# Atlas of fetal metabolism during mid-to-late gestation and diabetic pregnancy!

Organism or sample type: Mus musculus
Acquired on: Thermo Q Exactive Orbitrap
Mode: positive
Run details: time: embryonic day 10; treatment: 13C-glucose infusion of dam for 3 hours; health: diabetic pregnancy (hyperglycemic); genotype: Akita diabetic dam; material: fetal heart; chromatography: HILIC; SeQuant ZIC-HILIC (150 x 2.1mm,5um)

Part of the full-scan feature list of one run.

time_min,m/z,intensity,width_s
5.90,376.1171,7.4e4,31
5.90,203.1393,6.9e4,25
5.90,174.0389,4.6e4,22
5.90,416.0887,4.0e4,22
5.90,168.0691,2.6e4,57
5.95,189.1234,2.7e5,25
5.95,117.0877,1.3e5,25
5.95,731.2398,1.3e5,25
5.95,157.0974,5.7e4,51
5.95,498.2807,5.6e4,29
5.95,381.1798,4.1e4,22
5.95,290.2690,3.3e4,333
5.95,245.1245,2.8e4,22
5.95,252.1444,2.3e4,57
6.00,160.0346,9.9e4,29
6.00,117.0696,8.2e4,22
6.00,120.0844,5.6e4,25
6.00,253.1159,5.5e4,19
6.00,786.1625,5.3e4,22
6.00,171.0898,4.9e4,19
6.00,111.0558,4.4e4,292
6.00,237.1965,3.6e4,22
6.00,416.0283,3.1e4,42
6.06,250.0511,2.0e5,61
6.06,343.2340,1.3e5,25
6.06,286.1760,1.0e5,35
6.06,216.0867,8.1e4,39
6.06,229.1549,7.9e4,29
6.06,172.1205,6.7e4,25
6.06,306.0809,4.8e4,26
6.06,344.1339,4.3e4,39
6.06,207.1242,2.0e4,79
6.11,173.0922,2.2e5,32
6.11,284.0989,1.1e5,35
6.11,147.0443,5.8e4,29
6.11,119.0494,5.2e4,30
6.11,445.1648,4.7e4,22
6.11,329.1636,4.3e4,32
6.11,422.1586,3.1e4,29
6.11,70.0637,2.6e4,29
6.16,146.0812,2.1e5,29
6.16,248.1241,1.5e5,23
6.16,154.0266,9.4e4,25
6.16,226.0451,8.7e4,29
6.16,369.2129,6.4e4,29
6.16,90.0920,3.2e4,64
6.16,260.1972,3.2e4,20
6.22,143.0817,1.9e5,29
6.22,115.0507,1.7e5,26
6.22,276.1960,1.2e5,289
6.22,160.1873,8.6e4,17
6.22,174.0765,8.1e4,29
6.22,297.1444,7.2e4,23
6.22,244.1292,7.0e4,26
6.22,116.0967,6.9e4,35
6.22,219.1341,6.4e4,39
6.22,154.0446,4.5e4,39
6.22,220.0373,4.3e4,30
6.22,97.9919,4.0e4,48
6.22,288.2030,3.7e4,64
6.22,182.1082,3.6e4,23
6.22,182.1908,2.5e4,36
6.27,162.0823,2.9e5,20
6.27,254.1236,2.0e5,23
6.27,161.0921,1.4e5,30
6.27,160.1266,1.2e5,20
6.27,279.1011,9.7e4,26
6.27,204.0632,8.9e4,23
6.27,160.1121,8.2e4,26
6.27,347.0947,6.4e4,23
6.27,234.1337,6.2e4,42
6.27,112.0874,6.1e4,185
6.27,160.1618,5.6e4,20
6.27,272.0801,4.2e4,26
6.27,342.1398,3.8e4,26
6.27,247.0714,3.0e4,23
6.27,166.1078,2.8e4,42
6.33,198.0888,1.2e5,36
6.33,353.1556,8.5e4,23
6.33,155.0430,5.2e4,30
6.33,371.1130,4.2e4,17
6.33,458.1866,4.1e4,17
6.33,338.0746,3.7e4,26
6.33,182.0544,3.3e4,26
6.33,365.2072,2.2e4,45
6.38,258.1199,1.8e5,26
6.38,616.1771,1.2e5,112
6.38,203.1028,8.6e4,26
6.38,393.1690,8.5e4,26
6.38,160.1578,8.0e4,26
6.38,161.1306,5.3e4,17
6.38,102.0918,5.3e4,30
6.38,160.1056,5.0e4,20
6.38,123.0407,4.8e4,83
6.38,201.1236,4.7e4,20
6.38,160.1474,4.4e4,20
6.38,419.1657,4.2e4,17
6.38,350.1017,4.1e4,23
6.38,156.0405,4.0e4,20
6.38,149.0267,3.8e4,16
6.38,165.1136,2.6e4,36
6.38,277.1994,2.6e4,39
6.38,432.2382,2.5e4,29
6.44,197.0898,3.0e5,20
6.44,162.0930,2.5e5,20
6.44,162.1005,2.5e5,26
6.44,188.0354,1.8e5,20
6.44,160.1552,1.0e5,26
6.44,276.0482,7.7e4,20
6.44,162.2775,7.1e4,13
6.44,471.1618,6.8e4,20
6.44,213.0639,5.8e4,20
6.44,386.0992,4.1e4,20
6.44,176.1049,3.2e4,16
6.44,206.0672,2.6e4,48
6.44,434.3346,2.5e4,23
6.44,256.1040,2.4e4,16
6.44,377.1411,2.3e4,16
6.44,81.0177,2.1e4,32
6.44,114.0667,1.8e4,32
6.49,238.0923,2.3e5,36
6.49,364.1173,1.6e5,23
6.49,385.1289,1.2e5,20
6.49,159.1131,9.0e4,46
6.49,341.1556,6.6e4,23
6.49,154.0500,5.5e4,20
6.49,209.0731,4.4e4,16
6.49,277.0895,3.1e4,16
6.49,175.0821,2.9e4,13
6.49,261.1211,2.7e4,23
6.49,222.1339,2.7e4,26
6.49,232.1182,2.6e4,23
6.49,329.0055,1.8e4,29
6.55,247.1290,1.3e5,23
6.55,139.0181,7.5e4,99
6.55,224.0918,3.6e4,39
6.55,276.1443,3.3e4,16
6.55,266.1236,3.3e4,46
6.55,219.1230,2.2e4,19
6.55,227.2120,1.2e4,13
6.60,197.0788,4.8e4,16
6.60,164.0668,4.4e4,49
6.60,408.1659,4.3e4,13
6.60,342.2024,3.5e4,19
6.60,89.0352,3.3e4,23
6.60,181.0083,3.2e4,23
6.60,382.2007,2.2e4,19
6.60,131.0818,2.1e4,16
6.60,224.1860,2.1e4,29
6.60,298.0962,1.9e4,16
6.60,104.0992,1.5e4,19
6.65,315.1586,2.1e5,33
6.65,192.1233,2.0e5,23
6.65,175.0969,8.6e4,23
6.65,221.0186,7.1e4,19
6.65,302.1000,3.7e4,19
6.65,480.1278,2.8e4,13
6.65,237.1964,2.4e4,29
6.65,291.0218,2.4e4,19
6.65,149.1287,2.3e4,19
6.65,279.1188,2.1e4,16
6.65,402.1055,2.0e4,13
6.65,183.1497,1.7e4,16
6.65,270.1196,1.6e4,13
6.71,269.0398,1.5e5,23
6.71,352.1017,7.3e4,32
6.71,208.0786,7.1e4,13
6.71,204.0985,5.8e4,32
6.71,262.1289,5.8e4,22
6.71,157.0863,5.3e4,23
6.71,210.0765,4.8e4,38
6.71,810.1336,4.6e4,23
6.71,236.0729,4.4e4,49
6.71,199.0830,3.7e4,16
6.71,430.1259,3.5e4,19
6.71,235.0928,3.3e4,16
6.71,232.0604,3.3e4,13
6.71,100.0763,3.1e4,29
6.71,344.0913,2.9e4,29
6.71,136.0619,2.0e4,32
6.76,211.0888,2.4e5,16
6.76,286.1148,2.2e5,26
6.76,718.0228,7.1e4,25
6.76,221.0425,6.8e4,13
6.76,225.0737,6.3e4,13
6.76,212.1358,5.9e4,35
6.76,309.0421,5.4e4,19
6.76,286.1498,5.2e4,13
6.76,318.9392,5.1e4,19
6.76,259.0929,4.6e4,19
6.76,155.0454,4.3e4,29
6.76,169.0742,4.2e4,16
6.76,334.1399,4.1e4,16
6.76,192.0869,3.8e4,25
6.76,228.1444,3.4e4,19
6.76,292.0359,3.2e4,13
6.76,128.0571,2.9e4,22
6.76,176.1283,2.8e4,19
6.76,301.1430,2.6e4,13
6.76,168.1346,2.3e4,13
